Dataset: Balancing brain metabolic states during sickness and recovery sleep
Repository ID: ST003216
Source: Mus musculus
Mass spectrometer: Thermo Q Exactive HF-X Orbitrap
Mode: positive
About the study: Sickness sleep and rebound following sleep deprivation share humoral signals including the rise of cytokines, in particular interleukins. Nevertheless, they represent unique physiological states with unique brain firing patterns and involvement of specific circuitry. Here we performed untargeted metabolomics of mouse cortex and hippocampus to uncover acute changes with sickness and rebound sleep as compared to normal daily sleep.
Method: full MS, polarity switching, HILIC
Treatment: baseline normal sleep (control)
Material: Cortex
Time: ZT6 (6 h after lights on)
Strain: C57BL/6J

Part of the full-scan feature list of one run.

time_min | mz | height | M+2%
1.46 | 746.6049 | 1.8e6 | -
1.46 | 121.0647 | 1.8e6 | -
1.46 | 427.3050 | 1.8e6 | -
1.46 | 634.4511 | 1.5e6 | -
1.46 | 515.3570 | 1.4e6 | -
1.46 | 190.1438 | 1.4e6 | -
1.46 | 284.3208 | 1.3e6 | -
1.46 | 847.4445 | 1.2e6 | -
1.46 | 780.5529 | 1.2e6 | -
1.46 | 188.1281 | 1.0e6 | -
1.46 | 774.5996 | 9.8e5 | -
1.46 | 878.5680 | 9.0e5 | -
1.46 | 383.2788 | 9.0e5 | -
1.46 | 181.1585 | 8.8e5 | -
1.46 | 350.2896 | 7.4e5 | -
1.46 | 628.1820 | 7.2e5 | -
1.46 | 326.3049 | 7.2e5 | -
1.46 | 86.9505 | 7.0e5 | -
1.46 | 744.5886 | 7.0e5 | -
1.46 | 227.1276 | 6.8e5 | -
1.46 | 428.3000 | 6.7e5 | -
1.46 | 468.4407 | 6.6e5 | -
1.46 | 190.3951 | 6.4e5 | -
1.46 | 245.2262 | 6.2e5 | -
1.46 | 491.4048 | 5.6e5 | -
1.48 | 301.3210 | 4.6e6 | -
1.48 | 400.3052 | 4.1e6 | -
1.48 | 348.3106 | 2.3e6 | -
1.48 | 209.1535 | 2.1e6 | -
1.48 | 327.3276 | 1.2e6 | -
1.48 | 429.8025 | 1.1e6 | -
1.48 | 590.4256 | 1.0e6 | -
1.48 | 173.1324 | 9.5e5 | -
1.48 | 125.0960 | 8.6e5 | -
1.48 | 254.2113 | 7.6e5 | -
1.48 | 301.2928 | 7.5e5 | -
1.48 | 441.3377 | 7.1e5 | -
1.48 | 414.2850 | 6.8e5 | -
1.48 | 279.2315 | 6.7e5 | -
1.50 | 415.1940 | 3.0e6 | -
1.50 | 71.3231 | 2.4e6 | -
1.50 | 71.3238 | 1.9e6 | -
1.50 | 432.2189 | 1.8e6 | -
1.50 | 171.1378 | 1.5e6 | -
1.50 | 103.0542 | 1.5e6 | -
1.50 | 373.2946 | 1.5e6 | -
1.50 | 698.4984 | 1.1e6 | -
1.50 | 453.2587 | 1.1e6 | -
1.50 | 253.2525 | 1.0e6 | -
1.50 | 289.2371 | 8.9e5 | -
1.50 | 132.0807 | 8.8e5 | -
1.50 | 343.1876 | 8.7e5 | -
1.50 | 170.1539 | 6.2e5 | -
1.50 | 238.9597 | 5.5e5 | -
1.52 | 295.1172 | 3.2e6 | -
1.52 | 228.2320 | 2.1e6 | -
1.52 | 108.0589 | 2.0e6 | -
1.52 | 312.2528 | 2.0e6 | -
1.52 | 846.4413 | 1.8e6 | -
1.52 | 299.2577 | 1.7e6 | -
1.52 | 401.3411 | 1.4e6 | -
1.52 | 285.3061 | 1.3e6 | -
1.52 | 115.0542 | 1.3e6 | -
1.52 | 314.1463 | 1.1e6 | -
1.52 | 81.0698 | 1.1e6 | -
1.52 | 141.8936 | 1.1e6 | -
1.52 | 277.2159 | 9.0e5 | -
1.52 | 141.8953 | 8.6e5 | -
1.52 | 804.5528 | 8.3e5 | -
1.52 | 621.6280 | 8.0e5 | -
1.52 | 306.2637 | 6.9e5 | -
1.52 | 108.3096 | 6.7e5 | -
1.52 | 85.0284 | 6.3e5 | -
1.52 | 108.3087 | 6.0e5 | -
1.52 | 277.1068 | 6.0e5 | -
1.52 | 99.0440 | 5.8e5 | -
1.52 | 472.3263 | 5.3e5 | -
1.52 | 142.1446 | 5.0e5 | -
1.54 | 103.8011 | 5.2e6 | -
1.54 | 103.8023 | 4.1e6 | -
1.54 | 270.2789 | 4.1e6 | -
1.54 | 105.0698 | 3.7e6 | -
1.54 | 397.2005 | 3.7e6 | -
1.54 | 118.0650 | 3.7e6 | -
1.54 | 441.2075 | 2.8e6 | -
1.54 | 243.1827 | 2.7e6 | -
1.54 | 108.0577 | 2.5e6 | -
1.54 | 250.1801 | 2.3e6 | -
1.54 | 300.2895 | 2.3e6 | -
1.54 | 387.1927 | 2.2e6 | -
1.54 | 296.2580 | 2.1e6 | -
1.54 | 117.0698 | 1.8e6 | -
1.54 | 199.1692 | 1.8e6 | -
1.54 | 387.1798 | 1.7e6 | -
1.54 | 356.2870 | 1.6e6 | -
1.54 | 326.1424 | 1.4e6 | -
1.54 | 104.0520 | 1.3e6 | -
1.54 | 267.1223 | 1.3e6 | -
1.54 | 798.5313 | 1.2e6 | -
1.54 | 129.0545 | 1.2e6 | -
1.54 | 271.1538 | 1.1e6 | -
1.54 | 93.0699 | 1.1e6 | -
1.54 | 104.0530 | 1.1e6 | -
1.54 | 191.1429 | 1.0e6 | -
1.54 | 404.2063 | 1.0e6 | -
1.54 | 163.1480 | 9.5e5 | -
1.54 | 111.0440 | 8.9e5 | -
1.54 | 299.1485 | 7.9e5 | -
1.54 | 502.2801 | 6.0e5 | -
1.54 | 229.2354 | 5.9e5 | -
1.54 | 85.1262 | 5.7e5 | -
1.56 | 244.1906 | 4.3e6 | -
1.56 | 729.5897 | 3.7e6 | -
1.56 | 297.2899 | 3.5e6 | -
1.56 | 284.2594 | 2.9e6 | -
1.56 | 284.2798 | 2.4e6 | -
1.56 | 298.3103 | 1.8e6 | -
1.56 | 214.2163 | 1.7e6 | -
1.56 | 344.3156 | 1.4e6 | -
1.56 | 511.5193 | 1.2e6 | -
1.56 | 313.3289 | 1.1e6 | -
1.56 | 276.2321 | 1.1e6 | -
1.56 | 553.5661 | 9.7e5 | -
1.56 | 284.2216 | 9.2e5 | -
1.56 | 163.0752 | 8.8e5 | -
1.56 | 287.2363 | 8.2e5 | -
1.56 | 242.2477 | 8.1e5 | -
1.56 | 703.5737 | 7.9e5 | -
1.56 | 140.0106 | 6.0e5 | -
1.56 | 536.2113 | 5.6e5 | -
1.56 | 375.3100 | 5.3e5 | -
1.58 | 565.5662 | 1.8e6 | -
1.58 | 270.2426 | 1.8e6 | -
1.58 | 198.1852 | 1.8e6 | -
1.58 | 153.0910 | 1.7e6 | -
1.58 | 263.1274 | 1.5e6 | -
1.58 | 432.2240 | 1.3e6 | -
1.58 | 263.2367 | 1.1e6 | -
1.58 | 71.0734 | 9.7e5 | -
1.58 | 151.1117 | 9.5e5 | -
1.58 | 287.3042 | 9.3e5 | -
1.58 | 302.3242 | 9.0e5 | -
1.58 | 211.1691 | 8.4e5 | -
1.58 | 530.3239 | 7.6e5 | -
1.58 | 147.0651 | 7.5e5 | -
1.59 | 268.1904 | 4.0e6 | -
1.59 | 200.2008 | 2.1e6 | -
1.59 | 458.2339 | 1.8e6 | -
1.59 | 242.2113 | 1.2e6 | -
1.59 | 284.2672 | 1.2e6 | -
1.59 | 260.1856 | 1.1e6 | -
1.59 | 518.2744 | 1.1e6 | -
1.59 | 133.1011 | 9.1e5 | -
1.59 | 284.3676 | 7.9e5 | -
1.59 | 135.1167 | 7.1e5 | -
1.59 | 83.0491 | 6.9e5 | -
1.59 | 72.0439 | 5.6e5 | -
1.61 | 731.6056 | 3.3e6 | -
1.61 | 109.1011 | 2.5e6 | -
1.61 | 230.2113 | 2.5e6 | -
1.61 | 650.4385 | 2.4e6 | -
1.61 | 104.0620 | 1.5e6 | -
1.61 | 594.3758 | 1.5e6 | -
1.61 | 254.2476 | 1.4e6 | -
1.61 | 284.3138 | 1.4e6 | -
1.61 | 288.2526 | 1.3e6 | -
1.61 | 284.3230 | 1.3e6 | -
1.61 | 415.2754 | 1.2e6 | -
1.61 | 227.1834 | 1.2e6 | -
1.61 | 284.2724 | 1.1e6 | -
1.61 | 256.2270 | 1.1e6 | -
1.61 | 95.0491 | 9.9e5 | -
1.61 | 292.1750 | 8.5e5 | -
1.61 | 442.2106 | 8.3e5 | -
1.61 | 175.1481 | 8.0e5 | -
1.61 | 271.2821 | 7.9e5 | -
1.61 | 344.3268 | 7.7e5 | -
1.61 | 361.2734 | 7.5e5 | -
1.61 | 440.2109 | 6.9e5 | -
1.61 | 215.1641 | 5.7e5 | -
1.61 | 139.1117 | 4.7e5 | -
1.61 | 606.3773 | 4.1e5 | -
1.63 | 283.2826 | 4.8e6 | -
1.63 | 415.1980 | 2.7e6 | -
1.63 | 502.2923 | 2.6e6 | -
1.63 | 188.1644 | 2.1e6 | -
1.63 | 482.3235 | 1.9e6 | -
1.63 | 260.2219 | 1.7e6 | -
1.63 | 415.1458 | 1.6e6 | -
1.63 | 285.2609 | 1.2e6 | -
1.63 | 285.3384 | 1.1e6 | -
1.63 | 123.1167 | 1.1e6 | -
1.63 | 622.4073 | 1.0e6 | -
1.63 | 115.0753 | 9.9e5 | -
1.63 | 678.4719 | 9.9e5 | -
1.63 | 466.3291 | 9.5e5 | -
1.63 | 220.1462 | 8.8e5 | -
1.63 | 229.1434 | 8.5e5 | -
1.63 | 432.1683 | 7.4e5 | -
1.63 | 284.2085 | 6.7e5 | -
